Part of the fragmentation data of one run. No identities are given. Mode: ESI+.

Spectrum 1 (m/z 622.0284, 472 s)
m/z 331.952,1%;393.970,3%;413.977,2%;415.972,2%;455.987,3%;475.994,3%;477.989,5%;540.005,12%;558.016,4%;622.028,100%

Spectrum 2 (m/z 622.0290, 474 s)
m/z 393.970,3%;413.976,2%;415.972,2%;455.988,2%;475.994,3%;477.990,5%;540.006,12%;541.009,2%;558.016,5%;622.029,100%

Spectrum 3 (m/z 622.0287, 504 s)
m/z 393.970,3%;413.975,2%;415.971,2%;455.987,3%;475.993,3%;477.989,6%;540.005,13%;541.009,2%;558.018,4%;622.029,100%

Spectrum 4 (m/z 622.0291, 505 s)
m/z 393.972,2%;413.977,1%;415.972,2%;455.988,3%;475.994,3%;477.989,5%;540.006,11%;541.007,1%;558.019,4%;622.029,100%

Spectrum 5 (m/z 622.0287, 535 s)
m/z 393.970,3%;413.976,2%;415.973,2%;455.987,2%;475.993,3%;477.989,5%;540.006,11%;541.008,2%;558.016,4%;622.029,100%

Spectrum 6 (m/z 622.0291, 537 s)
m/z 331.953,1%;393.969,2%;413.978,1%;415.971,2%;455.989,2%;475.993,3%;477.989,5%;540.005,12%;558.017,4%;622.029,100%

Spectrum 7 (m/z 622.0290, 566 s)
m/z 331.953,1%;393.970,2%;413.977,2%;415.971,2%;455.988,2%;475.993,3%;477.989,5%;540.005,11%;558.016,4%;622.029,100%

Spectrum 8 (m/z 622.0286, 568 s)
m/z 393.969,3%;413.976,2%;415.972,2%;455.989,2%;475.993,3%;477.989,5%;540.006,12%;541.009,1%;558.016,4%;622.029,100%

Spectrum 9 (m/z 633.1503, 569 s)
m/z 223.064,2%;225.049,1%;287.007,1%;299.061,2%;301.059,2%;355.073,2%;356.071,2%;357.067,4%;361.025,2%;633.150,100%

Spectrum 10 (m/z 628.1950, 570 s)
m/z 223.063,50%;225.043,31%;285.009,34%;299.062,60%;300.060,13%;355.071,100%;356.070,32%;357.068,20%;359.028,24%;371.099,17%

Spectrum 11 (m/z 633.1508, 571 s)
m/z 223.062,2%;225.042,2%;226.049,2%;283.264,2%;286.014,3%;300.067,2%;357.066,4%;633.149,100%

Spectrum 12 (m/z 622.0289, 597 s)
m/z 393.970,3%;413.979,2%;415.972,2%;455.987,2%;475.993,3%;477.989,4%;540.005,12%;541.010,2%;558.016,5%;622.029,100%

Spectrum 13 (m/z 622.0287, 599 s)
m/z 393.970,3%;413.977,2%;415.972,2%;455.989,2%;475.993,3%;477.989,5%;540.006,13%;541.006,2%;558.016,5%;622.029,100%

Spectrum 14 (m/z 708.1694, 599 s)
m/z 223.064,1%;224.063,1%;299.061,1%;300.062,1%;301.060,1%;356.069,1%;357.070,3%;358.068,2%;361.025,1%;708.170,100%

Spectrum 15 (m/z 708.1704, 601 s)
m/z 225.058,2%;299.059,2%;300.068,2%;356.074,1%;357.062,2%;372.100,1%;708.170,100%

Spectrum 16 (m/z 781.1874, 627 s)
m/z 223.065,2%;285.011,2%;299.060,5%;301.059,2%;355.069,4%;356.070,5%;357.068,5%;359.029,2%;361.025,2%;781.188,100%

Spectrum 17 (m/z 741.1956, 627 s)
m/z 149.045,30%;167.055,29%;225.043,25%;239.094,31%;281.051,19%;299.062,100%;300.063,29%;355.070,19%;359.028,58%;415.038,31%

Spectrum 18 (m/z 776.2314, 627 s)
m/z 223.063,38%;225.041,20%;285.010,35%;299.061,54%;355.070,100%;356.071,33%;357.068,20%;359.030,44%;371.102,37%;429.088,27%

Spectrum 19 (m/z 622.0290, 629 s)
m/z 393.971,3%;413.978,1%;415.973,2%;455.988,2%;475.993,3%;477.989,4%;540.005,11%;541.009,1%;558.017,4%;622.029,100%

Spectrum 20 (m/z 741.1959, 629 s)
m/z 149.043,34%;167.055,31%;225.042,24%;239.095,34%;299.063,100%;300.061,29%;355.070,21%;359.029,63%;360.028,22%;415.039,24%

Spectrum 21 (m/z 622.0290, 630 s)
m/z 393.971,2%;413.978,2%;415.972,2%;455.988,2%;475.994,3%;477.990,5%;540.006,12%;541.008,2%;558.016,4%;622.029,100%

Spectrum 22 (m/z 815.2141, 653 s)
m/z 149.044,25%;167.055,26%;225.043,24%;239.095,53%;285.009,31%;299.061,76%;300.062,21%;355.070,100%;356.070,34%;359.028,34%

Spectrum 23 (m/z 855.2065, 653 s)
m/z 299.066,5%;300.064,4%;355.070,10%;356.072,11%;357.067,6%;359.029,4%;360.025,3%;371.100,3%;373.099,3%;855.206,100%

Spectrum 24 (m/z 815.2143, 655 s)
m/z 149.045,28%;167.054,30%;225.043,25%;239.095,54%;285.009,31%;299.061,83%;300.063,19%;355.069,100%;356.071,33%;359.029,37%

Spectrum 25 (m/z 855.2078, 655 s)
m/z 149.046,5%;225.046,5%;299.061,9%;301.057,5%;355.071,18%;356.069,13%;357.068,8%;359.025,6%;430.090,5%;855.208,100%

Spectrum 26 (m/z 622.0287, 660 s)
m/z 393.971,3%;413.976,2%;415.973,2%;455.987,2%;475.993,3%;477.989,5%;540.005,11%;541.009,1%;558.017,4%;622.029,100%

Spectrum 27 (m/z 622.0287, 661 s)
m/z 393.970,3%;413.976,2%;415.973,2%;455.988,3%;475.993,3%;477.990,5%;540.005,12%;541.009,1%;558.016,4%;622.029,100%

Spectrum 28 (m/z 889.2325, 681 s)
m/z 167.055,31%;225.043,41%;239.094,69%;285.009,33%;299.062,73%;355.071,89%;356.071,31%;359.029,100%;360.030,34%;429.087,50%

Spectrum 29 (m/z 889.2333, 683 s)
m/z 167.055,41%;225.041,60%;239.095,59%;285.010,47%;299.062,70%;355.069,88%;356.072,29%;359.029,100%;360.029,29%;429.089,60%

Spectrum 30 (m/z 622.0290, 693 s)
m/z 393.971,3%;413.977,2%;415.973,2%;455.988,2%;475.994,3%;477.990,4%;540.006,12%;541.007,2%;558.017,4%;622.029,100%

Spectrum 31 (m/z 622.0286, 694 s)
m/z 393.970,2%;413.977,2%;415.972,2%;455.988,2%;475.993,3%;477.989,5%;540.005,12%;541.009,2%;558.017,5%;622.029,100%

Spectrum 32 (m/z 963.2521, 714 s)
m/z 167.056,41%;225.044,35%;239.095,73%;299.062,100%;300.062,35%;355.070,74%;356.071,30%;359.028,92%;415.038,32%;429.090,44%

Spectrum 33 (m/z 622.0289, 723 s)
m/z 393.971,3%;413.977,2%;415.973,2%;455.987,3%;475.993,3%;477.989,5%;540.006,13%;541.009,2%;558.016,4%;622.029,100%

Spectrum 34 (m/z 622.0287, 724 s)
m/z 393.971,3%;413.977,2%;415.972,2%;455.986,2%;475.994,3%;477.989,5%;540.006,12%;541.008,1%;558.017,5%;622.029,100%

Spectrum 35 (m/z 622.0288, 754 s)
m/z 393.970,3%;413.976,2%;415.972,2%;455.987,2%;475.994,3%;477.988,5%;540.006,11%;541.008,2%;558.016,5%;622.029,100%

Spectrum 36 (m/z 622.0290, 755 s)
m/z 393.969,2%;413.976,2%;415.973,2%;455.985,2%;475.993,3%;477.989,5%;540.006,13%;541.008,2%;558.017,5%;622.029,100%

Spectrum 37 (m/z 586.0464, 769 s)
m/z 558.015,100%;586.050,32%

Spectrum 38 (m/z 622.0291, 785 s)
m/z 393.971,3%;413.977,2%;415.973,2%;455.987,2%;475.994,3%;477.990,5%;540.006,12%;541.008,2%;558.017,4%;622.029,100%

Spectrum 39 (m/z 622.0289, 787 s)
m/z 393.970,3%;413.978,2%;415.971,2%;455.987,2%;475.992,3%;477.989,5%;540.007,13%;541.011,2%;558.017,5%;622.029,100%

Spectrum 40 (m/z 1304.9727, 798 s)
m/z 622.032,15%;701.961,100%;702.962,17%;703.961,43%;711.958,7%;713.951,4%;1304.964,10%

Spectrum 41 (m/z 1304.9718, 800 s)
m/z 622.028,8%;701.961,100%;702.963,10%;703.961,41%;704.965,6%;711.956,6%;713.952,6%;1304.976,10%

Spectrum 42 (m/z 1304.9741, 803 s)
m/z 622.030,5%;701.961,100%;702.964,15%;703.958,47%;711.953,8%;1304.973,13%

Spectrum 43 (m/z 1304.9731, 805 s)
m/z 622.030,4%;701.961,100%;702.962,12%;703.959,46%;704.956,5%;711.955,7%;1304.974,11%

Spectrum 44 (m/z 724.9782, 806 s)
m/z 582.013,8%;602.005,8%;622.037,6%;681.955,16%;683.950,6%;701.962,100%;702.964,11%;703.960,37%;711.962,6%;713.958,7%

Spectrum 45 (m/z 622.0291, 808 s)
m/z 331.955,2%;393.971,3%;413.977,2%;415.971,2%;455.988,2%;475.994,3%;477.990,5%;540.006,13%;558.016,4%;622.029,100%

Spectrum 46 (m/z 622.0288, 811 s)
m/z 393.971,2%;413.977,2%;415.971,2%;455.987,2%;475.994,3%;477.989,4%;540.006,13%;541.010,1%;558.016,5%;622.029,100%

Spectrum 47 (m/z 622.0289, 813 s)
m/z 331.954,1%;393.970,3%;413.976,2%;415.974,2%;455.987,2%;475.995,3%;477.989,5%;540.006,13%;558.017,5%;622.029,100%

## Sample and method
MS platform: maXis
Study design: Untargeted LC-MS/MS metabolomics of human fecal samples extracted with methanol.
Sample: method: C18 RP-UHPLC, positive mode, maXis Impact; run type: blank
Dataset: DDW fecal samples
Keywords: human, fecal
